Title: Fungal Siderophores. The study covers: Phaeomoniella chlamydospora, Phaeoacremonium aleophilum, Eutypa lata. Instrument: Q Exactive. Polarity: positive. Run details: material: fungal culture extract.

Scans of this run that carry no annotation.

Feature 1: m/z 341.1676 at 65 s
341.168 ... 100
236.089 ... 97
281.123 ... 44
309.141 ... 31
266.099 ... 24
280.115 ... 13
199.105 ... 7
265.151 ... 6
180.062 ... 6
135.041 ... 6
264.119 ... 5
281.089 ... 3

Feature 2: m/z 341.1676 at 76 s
236.089 ... 100
341.168 ... 64
281.122 ... 49
266.099 ... 14
280.114 ... 13
180.062 ... 6
135.041 ... 5
282.129 ... 4
309.140 ... 4
169.070 ... 3
264.120 ... 3

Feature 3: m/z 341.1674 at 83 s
236.089 ... 100
341.168 ... 52
281.122 ... 45
280.115 ... 13
266.099 ... 13
264.120 ... 5
180.063 ... 4
169.071 ... 4
135.041 ... 3
282.131 ... 3

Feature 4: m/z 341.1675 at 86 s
236.089 ... 100
341.168 ... 51
281.122 ... 44
266.099 ... 13
280.115 ... 12
264.120 ... 5
135.041 ... 5
282.130 ... 4
180.062 ... 4

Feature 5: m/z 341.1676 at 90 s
236.089 ... 100
341.168 ... 49
281.122 ... 46
266.099 ... 15
280.115 ... 14
180.063 ... 5
282.130 ... 4
264.120 ... 4
135.041 ... 4
169.070 ... 3

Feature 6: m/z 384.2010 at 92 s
384.200 ... 100
343.114 ... 76
174.019 ... 66
352.175 ... 7
238.909 ... 4
53.013 ... 3

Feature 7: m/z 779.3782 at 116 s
98.096 ... 100
779.374 ... 24
509.219 ... 21
397.163 ... 6
84.081 ... 4
379.155 ... 3
113.058 ... 3
67.054 ... 3

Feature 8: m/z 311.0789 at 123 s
265.074 ... 100
311.079 ... 86
247.064 ... 77
293.069 ... 31
145.017 ... 22
163.027 ... 21
283.085 ... 11
127.006 ... 7
275.058 ... 6
288.090 ... 5
191.106 ... 4

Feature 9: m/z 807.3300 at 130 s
98.096 ... 100
807.332 ... 25
523.198 ... 15
768.724 ... 5
427.063 ... 4
187.235 ... 3
84.081 ... 3
53.037 ... 3

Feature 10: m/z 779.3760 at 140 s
98.096 ... 100
779.379 ... 26
509.218 ... 18
397.164 ... 13
70.065 ... 4
84.081 ... 4

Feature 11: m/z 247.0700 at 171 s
191.010 ... 100
247.072 ... 49
83.049 ... 32
229.062 ... 30
172.999 ... 10
129.010 ... 5
95.012 ... 3

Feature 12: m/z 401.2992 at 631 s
401.299 ... 100
312.296 ... 23
360.323 ... 13
58.951 ... 2

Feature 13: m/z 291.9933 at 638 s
291.993 ... 100
268.977 ... 53
251.047 ... 32
269.056 ... 24
287.897 ... 6
77.944 ... 5

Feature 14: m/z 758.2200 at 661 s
299.061 ... 100
91.057 ... 63
167.055 ... 49
359.028 ... 29
73.047 ... 27
239.095 ... 25
225.042 ... 22
149.045 ... 21
355.069 ... 14
281.050 ... 12
344.976 ... 12
221.084 ... 11
285.009 ... 11
114.073 ... 9
429.090 ... 9
415.037 ... 8
758.219 ... 6
283.030 ... 6
503.107 ... 5

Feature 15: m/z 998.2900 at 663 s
91.057 ... 100
355.069 ... 97
371.101 ... 86
73.047 ... 75
299.061 ... 75
285.009 ... 64
359.028 ... 55
445.119 ... 39
167.055 ... 34
429.088 ... 26
225.043 ... 23
223.063 ... 21
149.045 ... 20
239.094 ... 13
114.073 ... 12
503.105 ... 12
268.978 ... 11
281.050 ... 10
297.082 ... 7
373.079 ... 7
519.140 ... 7
341.017 ... 7
283.030 ... 5
344.977 ... 5
221.084 ... 5
342.997 ... 4
227.022 ... 4
303.020 ... 4

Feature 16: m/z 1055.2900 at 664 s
91.057 ... 100
299.060 ... 85
167.055 ... 71
239.094 ... 70
355.069 ... 52
225.043 ... 42
359.028 ... 34
73.047 ... 29
300.061 ... 28
149.044 ... 17
221.084 ... 15
356.070 ... 14
240.095 ... 13
285.008 ... 13
281.052 ... 11
430.089 ... 10
360.027 ... 9
344.975 ... 8
102.036 ... 8
388.768 ... 8
114.073 ... 7
137.858 ... 7
51.923 ... 6

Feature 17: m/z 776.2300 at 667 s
371.101 ... 100
91.057 ... 93
299.061 ... 89
355.069 ... 76
285.009 ... 45
445.119 ... 40
73.047 ... 40
359.028 ... 39
223.063 ... 34
167.055 ... 29
225.043 ... 23
297.081 ... 21
503.106 ... 19
429.089 ... 18
281.050 ... 15
114.073 ... 13
149.045 ... 12
373.079 ... 9
268.979 ... 9
389.112 ... 7
239.095 ... 7
227.022 ... 3
447.346 ... 3

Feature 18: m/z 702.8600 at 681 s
226.951 ... 100
90.976 ... 72
158.964 ... 70
430.913 ... 38
227.201 ... 15
362.926 ... 11
498.899 ... 4
89.060 ... 4

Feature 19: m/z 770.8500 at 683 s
226.951 ... 100
158.964 ... 61
90.976 ... 53
430.912 ... 11
362.925 ... 9
498.899 ... 8

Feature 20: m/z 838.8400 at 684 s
226.951 ... 100
158.964 ... 60
90.976 ... 42
362.925 ... 14
430.913 ... 8

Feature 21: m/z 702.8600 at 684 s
226.951 ... 100
90.976 ... 55
158.964 ... 53
430.912 ... 31
362.925 ... 12
227.201 ... 10
566.884 ... 4

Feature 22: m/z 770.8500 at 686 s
226.951 ... 100
158.964 ... 75
90.976 ... 57
362.926 ... 13
498.901 ... 10
430.912 ... 9
294.938 ... 3

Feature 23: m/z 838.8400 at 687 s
226.951 ... 100
158.964 ... 62
90.976 ... 43
362.926 ... 12
430.912 ... 8
294.938 ... 8
226.928 ... 3

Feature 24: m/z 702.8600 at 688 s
226.951 ... 100
158.964 ... 57
90.977 ... 56
430.913 ... 27
362.926 ... 11
227.200 ... 9

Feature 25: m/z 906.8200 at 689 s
226.951 ... 100
158.964 ... 59
90.976 ... 40
362.927 ... 13
430.916 ... 5
852.081 ... 4
652.883 ... 3

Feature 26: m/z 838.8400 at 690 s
226.951 ... 100
158.964 ... 59
90.976 ... 44
362.927 ... 11
430.912 ... 7

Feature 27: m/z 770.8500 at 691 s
226.951 ... 100
158.964 ... 65
90.976 ... 57
362.926 ... 13
430.913 ... 10
498.899 ... 7

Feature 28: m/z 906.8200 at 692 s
226.951 ... 100
158.964 ... 63
90.976 ... 52
362.927 ... 15
226.972 ... 5

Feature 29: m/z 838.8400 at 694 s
226.951 ... 100
158.964 ... 57
90.977 ... 45
362.926 ... 20
430.914 ... 9
226.928 ... 4
566.890 ... 3
294.938 ... 3

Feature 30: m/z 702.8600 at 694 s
226.951 ... 100
90.976 ... 59
158.964 ... 55
430.913 ... 23
362.926 ... 7
227.200 ... 7
566.889 ... 5

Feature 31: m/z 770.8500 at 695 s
226.951 ... 100
158.964 ... 62
90.976 ... 55
430.912 ... 12
362.928 ... 11
498.899 ... 10

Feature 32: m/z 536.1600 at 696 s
299.061 ... 100
167.055 ... 42
536.163 ... 32
91.057 ... 21
149.045 ... 21
519.137 ... 15
281.049 ... 12
344.978 ... 12
239.095 ... 11
503.107 ... 10
415.036 ... 9
73.047 ... 9
359.029 ... 8
283.030 ... 7
221.085 ... 7
263.957 ... 7
223.064 ... 3

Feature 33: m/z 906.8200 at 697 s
226.951 ... 100
158.964 ... 64
90.977 ... 49
362.927 ... 17
430.909 ... 3
454.844 ... 3
721.179 ... 3
634.873 ... 3

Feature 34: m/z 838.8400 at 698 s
226.951 ... 100
158.964 ... 60
90.977 ... 48
362.926 ... 17
430.914 ... 8
294.938 ... 6

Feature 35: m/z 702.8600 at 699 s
226.951 ... 100
158.964 ... 64
90.977 ... 59
430.914 ... 30
362.926 ... 10
227.199 ... 8

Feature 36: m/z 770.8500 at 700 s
226.951 ... 100
158.964 ... 64
90.977 ... 53
362.927 ... 10
498.902 ... 8
430.913 ... 7

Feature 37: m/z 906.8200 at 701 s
226.951 ... 100
158.964 ... 65
90.976 ... 38
362.925 ... 19
294.938 ... 4

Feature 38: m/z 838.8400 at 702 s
226.951 ... 100
158.964 ... 69
90.977 ... 54
362.927 ... 15
430.914 ... 9
294.939 ... 5

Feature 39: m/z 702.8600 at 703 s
226.951 ... 100
158.964 ... 57
90.976 ... 57
430.914 ... 26
362.925 ... 8
227.201 ... 6
498.902 ... 5
566.889 ... 5

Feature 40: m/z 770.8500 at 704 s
226.951 ... 100
158.964 ... 65
90.976 ... 51
362.924 ... 12
430.912 ... 10
498.899 ... 10

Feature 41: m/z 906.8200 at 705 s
226.951 ... 100
158.964 ... 56
90.977 ... 52
362.926 ... 13

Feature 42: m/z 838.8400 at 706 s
226.951 ... 100
158.964 ... 65
90.977 ... 49
362.926 ... 14
430.914 ... 6
294.938 ... 5

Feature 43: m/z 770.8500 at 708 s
226.951 ... 100
158.964 ... 59
90.977 ... 55
430.911 ... 10
498.901 ... 10
362.925 ... 10
566.886 ... 5

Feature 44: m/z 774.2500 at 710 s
371.101 ... 100
91.057 ... 90
355.069 ... 77
285.009 ... 59
299.061 ... 57
445.120 ... 39
359.028 ... 38
73.047 ... 29
167.055 ... 21
225.043 ... 19
223.064 ... 18
297.082 ... 16
114.073 ... 15
429.086 ... 13
281.051 ... 10
268.978 ... 10
373.078 ... 8
149.045 ... 7
239.096 ... 6
303.020 ... 5
342.995 ... 3

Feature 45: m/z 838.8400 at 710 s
226.951 ... 100
158.964 ... 63
90.976 ... 52
362.925 ... 17
430.913 ... 10
294.937 ... 5

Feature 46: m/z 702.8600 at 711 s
226.951 ... 100
90.976 ... 57
158.964 ... 57
430.913 ... 29
362.925 ... 9
227.200 ... 6
566.886 ... 4

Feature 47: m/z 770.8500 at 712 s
226.951 ... 100
158.964 ... 68
90.976 ... 58
362.928 ... 11
498.902 ... 11
430.914 ... 8

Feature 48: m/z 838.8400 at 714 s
226.951 ... 100
158.964 ... 73
90.977 ... 50
362.926 ... 17
430.912 ... 10
294.938 ... 5

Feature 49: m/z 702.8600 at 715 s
226.951 ... 100
158.964 ... 60
90.976 ... 54
430.913 ... 29
362.925 ... 9
227.200 ... 7
498.900 ... 5
566.890 ... 4

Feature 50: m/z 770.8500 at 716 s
226.951 ... 100
158.964 ... 58
90.977 ... 55
362.927 ... 12
498.898 ... 8
430.913 ... 7

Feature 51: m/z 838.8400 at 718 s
226.951 ... 100
158.964 ... 72
90.976 ... 53
362.927 ... 16
430.913 ... 7
